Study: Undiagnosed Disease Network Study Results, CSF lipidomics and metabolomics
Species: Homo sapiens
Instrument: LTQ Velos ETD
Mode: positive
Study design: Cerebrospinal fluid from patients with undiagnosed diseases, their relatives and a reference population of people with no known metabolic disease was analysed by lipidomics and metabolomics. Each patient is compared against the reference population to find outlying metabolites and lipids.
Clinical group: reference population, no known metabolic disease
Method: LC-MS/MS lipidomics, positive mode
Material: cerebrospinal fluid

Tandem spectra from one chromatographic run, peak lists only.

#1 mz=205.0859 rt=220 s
tall (>50%):
177.0728 187.1127 163.1120 135.1170 163.0579 159.1162 121.1013 149.1327
medium (15-50%):
187.1478 145.1015 135.0806 109.1019 95.8849 149.0961 177.1279 109.0646 163.0747 164.0869 151.1021 177.0930

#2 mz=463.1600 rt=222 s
tall (>50%):
407.1022
medium (15-50%):
351.0398 275.0083

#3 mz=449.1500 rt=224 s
tall (>50%):
393.0849
medium (15-50%):
337.0237
short (<15%):
392.1101 260.9925 371.1979 269.1305 353.1879 181.0625 399.1481

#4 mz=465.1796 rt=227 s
tall (>50%):
433.0968 387.1508
medium (15-50%):
409.0652
short (<15%):
331.0819

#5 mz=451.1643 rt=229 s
tall (>50%):
395.0752 387.1719
medium (15-50%):
433.1347
short (<15%):
331.2315

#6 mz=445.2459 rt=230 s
tall (>50%):
428.2600 427.2758
short (<15%):
429.2632 385.3078 409.1143 413.3605

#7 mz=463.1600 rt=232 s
tall (>50%):
407.1022
medium (15-50%):
351.0398
short (<15%):
275.0082

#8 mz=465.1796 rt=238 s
tall (>50%):
433.1349 387.1989
medium (15-50%):
409.1146
short (<15%):
331.1114 377.0849

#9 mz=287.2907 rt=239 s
tall (>50%):
147.0795
medium (15-50%):
287.2876
short (<15%):
104.0666 128.0758 269.0779

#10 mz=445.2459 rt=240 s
tall (>50%):
428.2355
medium (15-50%):
427.1918 429.2120
short (<15%):
413.4793 401.2969 387.1893 222.9973 316.1706 341.4190 305.1694 436.8884 377.0942 327.1734 238.0822 326.2407 385.1735 169.1785 382.2517 295.0573 142.9360 403.1300 281.2644 306.0199 367.0276 357.3406

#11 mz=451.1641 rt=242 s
tall (>50%):
395.1111 387.1985
medium (15-50%):
433.1228
short (<15%):
394.4547 331.1243

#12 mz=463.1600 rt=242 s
tall (>50%):
407.1021
medium (15-50%):
351.0396
short (<15%):
275.0081

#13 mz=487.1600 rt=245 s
tall (>50%):
244.2025
short (<15%):
439.8846 431.1546 469.2743 405.3436 407.3165 406.2640 455.1258

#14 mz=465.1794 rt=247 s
tall (>50%):
433.1156 387.1550
medium (15-50%):
409.0638
short (<15%):
331.0997

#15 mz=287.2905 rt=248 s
tall (>50%):
147.0965
short (<15%):
128.0622 104.1294

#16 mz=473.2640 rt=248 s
tall (>50%):
467.3647
medium (15-50%):
425.4472
short (<15%):
409.2319 455.1870 360.2929 461.8675 427.3254 415.1765 464.8935 335.3970 417.3265 306.0310 432.1578

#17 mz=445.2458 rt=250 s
tall (>50%):
428.3121
medium (15-50%):
427.2557
short (<15%):
429.2176

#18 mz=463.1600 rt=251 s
tall (>50%):
407.1023
medium (15-50%):
463.1650 351.0399
short (<15%):
275.0082

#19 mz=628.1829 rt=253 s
tall (>50%):
611.1567 555.0941
medium (15-50%):
423.0004
short (<15%):
499.0321

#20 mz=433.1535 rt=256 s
tall (>50%):
377.0418
medium (15-50%):
320.9917
short (<15%):
347.0482

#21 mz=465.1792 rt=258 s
tall (>50%):
433.1526 387.1869 409.0769
short (<15%):
331.1685

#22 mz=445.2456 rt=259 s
tall (>50%):
428.4214
medium (15-50%):
355.0437 427.2629 387.2318 357.3343 270.9446 369.2703
short (<15%):
413.0292 429.3349 385.1194 386.2635 345.1915 425.0994 401.4260 363.0059 307.0049 341.1866

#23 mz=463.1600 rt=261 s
tall (>50%):
407.1022
medium (15-50%):
463.1646 351.0398
short (<15%):
275.0082

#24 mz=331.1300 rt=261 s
tall (>50%):
275.0487 174.9910
medium (15-50%):
231.0478
short (<15%):
83.0791 227.0340 181.0316 313.1410 101.1140

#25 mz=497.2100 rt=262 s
tall (>50%):
245.0938 401.2088 197.0575
medium (15-50%):
301.1562 189.0311 97.0047 419.2197
short (<15%):
241.0627 447.1695 440.1317 370.1857 167.0468 149.0363 441.1341 391.1070 371.1890 314.1237 409.1178 101.0595

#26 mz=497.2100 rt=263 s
tall (>50%):
419.1343 465.1061
medium (15-50%):
401.1708 479.1376 447.1117
short (<15%):
441.0818 197.0250 440.0680

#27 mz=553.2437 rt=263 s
tall (>50%):
495.1488
medium (15-50%):
465.2071 466.2056
short (<15%):
535.1699 544.8777 543.9403

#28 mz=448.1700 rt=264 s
tall (>50%):
392.1107
medium (15-50%):
448.1729 391.1072
short (<15%):
336.0480 335.0445 259.0128

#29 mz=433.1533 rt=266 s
tall (>50%):
377.0924
medium (15-50%):
321.0533
short (<15%):
347.0986

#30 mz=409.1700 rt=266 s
tall (>50%):
409.1749
short (<15%):
331.1306 377.0914 352.0429 313.1202 353.0448 351.0394 391.1061 165.0313 321.0288 245.0940 117.0100 175.0153

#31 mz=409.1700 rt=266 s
tall (>50%):
377.0764 409.1655 331.0858
short (<15%):
352.0403 353.1052 351.0560

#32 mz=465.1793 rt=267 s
tall (>50%):
433.1065 387.1721
medium (15-50%):
409.1098
short (<15%):
331.1112

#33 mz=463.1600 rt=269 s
tall (>50%):
407.1021
medium (15-50%):
463.1645 351.0397
short (<15%):
275.0081

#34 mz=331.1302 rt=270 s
tall (>50%):
275.0561 174.9781
medium (15-50%):
231.0379
short (<15%):
331.1322 83.0993 227.0282 181.0205 101.0635 313.2037

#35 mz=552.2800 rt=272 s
tall (>50%):
465.1589
medium (15-50%):
495.3321 494.2859 546.1985
short (<15%):
468.1013 493.3579 492.5983 409.2064 496.1352 534.3438 520.1821 451.1840 535.2454 466.9540 457.7220 543.8834 410.3450 491.1401 521.9380 511.0585 462.3142 517.1855 250.0893 345.9274 360.3418 264.2966 388.1870 497.0865

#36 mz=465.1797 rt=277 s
tall (>50%):
433.1276 387.1709
medium (15-50%):
409.0747
short (<15%):
331.1044

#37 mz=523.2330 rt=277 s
tall (>50%):
465.1111
short (<15%):
485.1391 463.2034 467.1639 505.3489 407.2219 476.3041 316.9478 341.7520

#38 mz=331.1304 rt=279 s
tall (>50%):
275.0519 174.9927
medium (15-50%):
231.0486
short (<15%):
227.0341 83.0744 180.9846 101.0487

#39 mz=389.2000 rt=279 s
tall (>50%):
333.1365
medium (15-50%):
332.1342 389.1993
short (<15%):
331.1241 277.0728

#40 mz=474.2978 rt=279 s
tall (>50%):
300.1360
medium (15-50%):
356.1985 331.1305
short (<15%):
387.1926 409.1741 244.0696 410.1756 334.2301 287.0575 280.9213 104.0728 377.3055 248.2979 176.8091 449.8215

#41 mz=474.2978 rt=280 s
tall (>50%):
356.2344 387.1602 300.1677
medium (15-50%):
418.1648 467.9348 331.1765
short (<15%):
456.3056 455.4950 457.2383 462.6671 443.9923 371.2278 426.3680 425.4153 388.1690 413.4972 439.4350 442.1974 417.2317 397.8817 355.2291 206.9923 330.2519

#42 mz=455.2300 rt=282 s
tall (>50%):
387.1107
short (<15%):
437.3257 395.2489 436.3411

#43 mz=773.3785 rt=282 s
tall (>50%):
331.1303
medium (15-50%):
743.3032 387.1950
short (<15%):
175.0163 353.0911 199.8986 394.8374 143.0083 392.7256 119.9554 398.0572 164.0893 171.7976 357.8745 717.6451 96.8734

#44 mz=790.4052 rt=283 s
tall (>50%):
773.5556
medium (15-50%):
605.4033
short (<15%):
349.3530 730.2663 610.2358 233.0317 644.8340 772.3788 583.7614 175.0906 672.1895 661.4576 732.4169 598.1411 746.4449 587.3032 726.9754 409.1292 341.2122 754.4071 177.1248 495.3181 673.2172 713.2590 692.3725 611.5232 265.0552 709.4362

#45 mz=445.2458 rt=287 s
tall (>50%):
436.8707 399.4179 429.1740 388.9651 387.2193 427.4252
medium (15-50%):
409.0903 428.1943 403.0264 333.1398 383.0081 413.0832 220.9929
short (<15%):
96.0819 152.0022 343.1356

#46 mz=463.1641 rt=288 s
tall (>50%):
407.1055
medium (15-50%):
274.9889
short (<15%):
351.0822 406.1823 445.2896 253.0965 189.1390 454.7627 245.2376 446.1043 403.3216

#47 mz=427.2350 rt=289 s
tall (>50%):
315.2170 410.3555 409.2586
medium (15-50%):
203.0969 334.6741 297.2810 369.1683 287.2443 386.2101
short (<15%):
367.1573 269.2329 365.3826 339.2539 395.3705 385.2255 293.0757 129.0574 221.1634 257.2767 366.1295 140.9527 355.7007 237.2468 345.1505 286.0154 391.0688 125.0645 303.2104

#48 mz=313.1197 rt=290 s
tall (>50%):
257.0062 83.0358
medium (15-50%):
174.9939
short (<15%):
227.1101 295.1866 231.1287 239.2168

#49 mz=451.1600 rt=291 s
tall (>50%):
331.1308 395.1019 387.1936 433.1545
medium (15-50%):
451.1647 377.0917 165.0313
short (<15%):
339.0400 369.1830 231.0783 321.0290 175.0155 313.1203 275.0681 117.0100 135.0207 260.9929

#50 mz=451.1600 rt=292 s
tall (>50%):
395.0566 387.1531 433.1196
short (<15%):
394.3413 331.0783

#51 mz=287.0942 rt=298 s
tall (>50%):
269.1847
medium (15-50%):
245.2910 255.2663 227.2379 259.3156 147.1826
short (<15%):
241.1307 217.1057 229.2557 251.0674 177.1808 268.1739 211.1208 231.2031 243.2714 215.1536 199.2542 270.2202 240.1557 213.2106 145.1177 76.1045 175.0714 244.2097 201.1900 255.9344 153.1187 203.0869
